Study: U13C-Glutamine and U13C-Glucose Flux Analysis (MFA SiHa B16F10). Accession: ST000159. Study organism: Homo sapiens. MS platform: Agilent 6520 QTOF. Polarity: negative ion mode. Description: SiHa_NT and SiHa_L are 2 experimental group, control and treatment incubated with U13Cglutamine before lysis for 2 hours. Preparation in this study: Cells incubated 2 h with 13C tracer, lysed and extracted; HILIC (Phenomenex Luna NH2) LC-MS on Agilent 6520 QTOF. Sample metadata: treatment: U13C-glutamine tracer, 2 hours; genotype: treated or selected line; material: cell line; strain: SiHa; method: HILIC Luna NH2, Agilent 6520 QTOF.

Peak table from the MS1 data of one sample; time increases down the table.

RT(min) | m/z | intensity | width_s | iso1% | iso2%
15.14 | 258.040 | 1.3e3 | 18 | - | -
15.16 | 364.891 | 1.6e3 | 23 | - | -
15.16 | 447.277 | 1.2e3 | 13 | - | -
15.17 | 358.880 | 1.1e3 | 24 | - | -
15.17 | 304.169 | 1.0e3 | 11 | - | -
15.21 | 227.202 | 1.2e3 | 65 | - | -
15.22 | 288.911 | 2.3e3 | 19 | - | -
15.22 | 210.928 | 1.8e3 | 38 | - | -
15.22 | 275.108 | 1.6e3 | 11 | - | -
15.26 | 314.026 | 3.1e3 | 24 | 38 | -
15.26 | 195.034 | 1.8e3 | 21 | - | -
15.26 | 265.148 | 1.5e3 | 43 | - | -
15.27 | 511.124 | 1.5e3 | 16 | - | -
15.27 | 264.007 | 1.2e3 | 9 | - | -
15.29 | 154.028 | 2.4e3 | 18 | - | -
15.29 | 167.045 | 1.4e3 | 4 | - | -
15.32 | 154.030 | 1.7e3 | 7 | - | -
15.32 | 167.999 | 1.0e3 | 12 | - | -
15.34 | 174.058 | 1.5e3 | 10 | - | -
15.34 | 289.063 | 1.4e3 | 11 | - | -
15.34 | 796.227 | 1.1e3 | 16 | 33 | -
15.36 | 146.043 | 2.0e3 | 36 | - | -
15.36 | 181.062 | 1.3e3 | 22 | - | -
15.37 | 184.109 | 1.6e3 | 20 | - | -
15.39 | 431.230 | 2.7e3 | 24 | - | -
15.39 | 179.046 | 1.8e3 | 25 | - | -
15.39 | 167.046 | 1.4e3 | 18 | - | -
15.39 | 613.163 | 1.3e3 | 15 | - | -
15.41 | 673.098 | 3.1e3 | 19 | 34 | -
15.41 | 210.089 | 2.7e3 | 25 | - | -
15.41 | 333.077 | 2.6e3 | 29 | - | -
15.41 | 695.079 | 2.1e3 | 20 | - | -
15.41 | 145.062 | 1.9e3 | 20 | - | -
15.41 | 195.037 | 1.5e3 | 12 | - | -
15.42 | 640.158 | 2.2e3 | 16 | 34 | -
15.42 | 198.088 | 1.8e3 | 20 | - | -
15.42 | 271.097 | 1.8e3 | 21 | - | -
15.42 | 199.073 | 1.6e3 | 15 | - | -
15.42 | 351.044 | 1.5e3 | 32 | - | -
15.42 | 405.157 | 1.3e3 | 17 | - | -
15.42 | 145.097 | 1.1e3 | 18 | - | -
15.42 | 409.054 | 1.0e3 | 20 | - | -
15.44 | 343.214 | 2.0e3 | 11 | - | -
15.44 | 153.067 | 1.7e3 | 25 | - | -
15.44 | 141.067 | 1.7e3 | 19 | - | -
15.44 | 487.031 | 1.4e3 | 19 | - | -
15.44 | 99.057 | 1.0e3 | 15 | - | -
15.46 | 197.056 | 2.2e3 | 25 | - | -
15.46 | 277.110 | 1.9e3 | 24 | - | -
15.46 | 238.081 | 1.7e3 | 20 | - | -
15.46 | 653.115 | 1.4e3 | 16 | 28 | -
15.46 | 680.110 | 1.2e3 | 17 | - | -
15.47 | 313.091 | 2.4e3 | 24 | - | -
15.47 | 155.082 | 2.2e3 | 24 | - | -
15.47 | 185.057 | 1.3e3 | 17 | - | -
15.49 | 312.096 | 3.1e3 | 22 | - | -
15.49 | 289.065 | 1.9e3 | 7 | - | -
15.49 | 444.021 | 1.7e3 | 25 | 29 | -
15.49 | 570.090 | 1.7e3 | 22 | - | -
15.49 | 210.921 | 1.4e3 | 9 | - | -
15.49 | 127.052 | 1.3e3 | 18 | - | -
15.49 | 229.102 | 1.0e3 | 14 | - | -
15.51 | 262.089 | 1.1e3 | 16 | - | -
15.51 | 433.286 | 1.1e3 | 20 | - | -
15.52 | 253.021 | 2.1e3 | 29 | - | -
15.52 | 436.971 | 2.0e3 | 46 | 34 | -
15.52 | 387.998 | 1.7e3 | 32 | - | -
15.52 | 211.081 | 1.5e3 | 48 | - | -
15.54 | 274.090 | 2.6e3 | 27 | - | -
15.54 | 372.022 | 2.3e3 | 36 | - | -
15.54 | 566.004 | 1.5e3 | 20 | 37 | -
15.54 | 264.008 | 1.4e3 | 13 | - | -
15.56 | 343.210 | 1.8e3 | 10 | - | -
15.56 | 289.070 | 1.4e3 | 13 | - | -
15.56 | 440.872 | 1.4e3 | 35 | - | -
15.56 | 474.033 | 1.2e3 | 22 | - | -
15.57 | 370.871 | 1.6e3 | 9 | - | -
15.57 | 351.181 | 1.0e3 | 5 | - | -
15.57 | 270.880 | 9.9e2 | 13 | - | -
15.59 | 312.988 | 1.3e3 | 48 | - | -
15.61 | 199.970 | 1.8e3 | 17 | - | -
15.61 | 265.148 | 1.5e3 | 8 | - | -
15.61 | 150.937 | 1.4e3 | 50 | - | -
15.62 | 277.115 | 1.4e3 | 8 | - | -
15.62 | 157.125 | 1.1e3 | 42 | - | -
15.64 | 247.052 | 1.4e3 | 8 | - | -
15.64 | 338.899 | 1.3e3 | 4 | - | -
15.64 | 229.089 | 1.1e3 | 12 | - | -
15.66 | 432.261 | 1.7e3 | 32 | - | -
15.66 | 155.076 | 1.3e3 | 7 | - | -
15.66 | 475.304 | 1.2e3 | 60 | - | -
15.67 | 195.038 | 2.1e3 | 18 | - | -
15.67 | 288.910 | 1.5e3 | 15 | - | -
15.67 | 282.097 | 1.1e3 | 20 | - | -
15.67 | 529.045 | 1.0e3 | 32 | - | -
15.69 | 234.924 | 3.0e3 | 26 | - | -
15.69 | 174.060 | 1.7e3 | 20 | - | -
15.69 | 318.142 | 1.1e3 | 15 | - | -
15.69 | 264.145 | 1.0e3 | 19 | - | -
15.71 | 186.974 | 1.8e3 | 32 | - | -
15.71 | 211.078 | 1.2e3 | 12 | - | -
15.71 | 235.110 | 1.1e3 | 23 | - | -
15.72 | 335.903 | 2.4e3 | 47 | - | -
15.72 | 288.913 | 1.7e3 | 7 | - | -
15.72 | 606.990 | 1.6e3 | 13 | 34 | -
15.72 | 304.061 | 1.1e3 | 20 | - | -
15.74 | 259.126 | 1.5e3 | 13 | - | -
15.74 | 682.969 | 1.5e3 | 12 | 40 | -
15.74 | 311.902 | 1.4e3 | 23 | - | -
15.74 | 473.290 | 1.3e3 | 21 | - | -
15.74 | 682.117 | 1.0e3 | 14 | - | -
15.76 | 245.114 | 2.7e3 | 17 | - | -
15.76 | 285.100 | 1.9e3 | 31 | - | -
15.76 | 265.147 | 1.8e3 | 17 | - | -
15.76 | 208.071 | 1.5e3 | 87 | - | -
15.76 | 391.006 | 1.4e3 | 19 | - | -
15.76 | 293.112 | 1.2e3 | 18 | - | -
15.76 | 216.922 | 1.1e3 | 27 | - | -
15.76 | 325.029 | 1.0e3 | 6 | - | -
15.76 | 304.169 | 9.8e2 | 23 | - | -
15.77 | 352.859 | 2.0e3 | 32 | - | -
15.77 | 397.866 | 1.3e3 | 38 | - | -
15.77 | 395.870 | 1.1e3 | 37 | - | -
15.77 | 364.890 | 1.1e3 | 19 | - | -
15.77 | 253.072 | 1.1e3 | 7 | - | -
15.79 | 254.906 | 2.1e3 | 19 | - | -
15.79 | 274.883 | 1.9e3 | 28 | - | -
15.79 | 217.092 | 1.4e3 | 11 | - | -
15.79 | 289.073 | 1.3e3 | 35 | - | -
15.79 | 145.095 | 1.1e3 | 21 | - | -
15.79 | 259.922 | 1.1e3 | 40 | - | -
15.79 | 265.078 | 1.0e3 | 13 | - | -
15.81 | 293.892 | 2.2e3 | 31 | - | -
15.81 | 370.872 | 1.7e3 | 6 | - | -
15.81 | 132.938 | 1.6e3 | 35 | - | -
15.81 | 157.124 | 1.2e3 | 13 | - | -
15.82 | 271.097 | 1.9e3 | 18 | - | -
15.82 | 416.268 | 1.8e3 | 71 | - | -
15.82 | 214.916 | 1.7e3 | 16 | - | -
15.82 | 188.942 | 1.6e3 | 25 | - | -
15.82 | 414.873 | 1.1e3 | 36 | - | -
15.82 | 145.064 | 1.0e3 | 19 | - | -
15.84 | 433.292 | 1.5e3 | 34 | - | -
15.84 | 361.190 | 1.1e3 | 65 | - | -
15.86 | 370.871 | 1.9e3 | 19 | - | -
15.86 | 270.883 | 1.8e3 | 20 | - | -
15.86 | 192.071 | 1.7e3 | 25 | - | -
15.87 | 218.070 | 3.1e3 | 12 | - | -
15.87 | 176.933 | 2.7e3 | 21 | - | -
15.87 | 285.048 | 1.7e3 | 33 | - | -
15.87 | 192.905 | 1.4e3 | 25 | - | -
15.87 | 447.279 | 1.3e3 | 52 | - | -
15.87 | 261.124 | 1.2e3 | 15 | - | -
15.87 | 112.044 | 1.1e3 | 16 | - | -
15.89 | 204.914 | 1.2e3 | 23 | - | -
15.89 | 398.863 | 1.2e3 | 31 | - | -
15.89 | 358.882 | 1.2e3 | 28 | - | -
15.91 | 114.022 | 2.9e3 | 11 | - | -
15.91 | 146.044 | 1.4e3 | 7 | - | -
15.91 | 190.062 | 1.3e3 | 9 | - | -
15.91 | 195.940 | 1.1e3 | 25 | - | -
15.91 | 503.959 | 1.0e3 | 9 | - | -
15.91 | 260.922 | 1.0e3 | 33 | - | -
15.92 | 88.043 | 2.3e3 | 10 | - | -
15.92 | 254.961 | 2.1e3 | 22 | - | -
15.92 | 122.975 | 1.4e3 | 24 | - | -
15.92 | 137.938 | 1.2e3 | 37 | - | -
15.92 | 354.857 | 1.0e3 | 12 | - | -
15.94 | 156.031 | 1.9e3 | 9 | - | -
15.94 | 144.068 | 1.6e3 | 11 | - | -
15.94 | 275.110 | 1.4e3 | 12 | - | -
15.96 | 141.021 | 2.5e3 | 9 | - | -
15.96 | 255.237 | 1.5e3 | 9 | - | -
15.96 | 288.013 | 1.1e3 | 17 | - | -
15.96 | 150.941 | 1.1e3 | 11 | - | -
15.96 | 120.984 | 1.1e3 | 8 | - | -
15.97 | 271.103 | 1.8e3 | 5 | - | -
15.97 | 198.959 | 1.6e3 | 11 | - | -
15.97 | 405.163 | 1.3e3 | 30 | - | -
15.97 | 956.974 | 1.2e3 | 111 | - | -
15.97 | 168.047 | 1.0e3 | 11 | - | -
15.99 | 147.037 | 1.8e3 | 19 | - | -
15.99 | 192.025 | 1.4e3 | 11 | - | -
15.99 | 517.116 | 1.1e3 | 16 | - | -
16.01 | 405.981 | 1.1e3 | 6 | - | -
16.01 | 132.038 | 1.0e3 | 28 | - | -
16.02 | 272.098 | 2.9e3 | 22 | - | -
16.02 | 128.043 | 1.1e3 | 11 | - | -
16.02 | 316.976 | 1.1e3 | 9 | - | -
16.02 | 216.929 | 1.0e3 | 19 | - | -
16.04 | 176.938 | 2.2e3 | 17 | - | -
16.04 | 208.079 | 1.3e3 | 29 | - | -
16.04 | 414.878 | 1.1e3 | 6 | - | -
16.04 | 283.272 | 1.0e3 | 7 | - | -
16.04 | 157.131 | 1.0e3 | 20 | - | -
16.06 | 344.037 | 2.1e3 | 25 | - | -
16.06 | 98.959 | 2.0e3 | 23 | - | -
16.06 | 96.977 | 1.6e3 | 13 | - | -
16.06 | 350.048 | 1.4e3 | 14 | - | -
16.06 | 232.065 | 1.1e3 | 14 | - | -
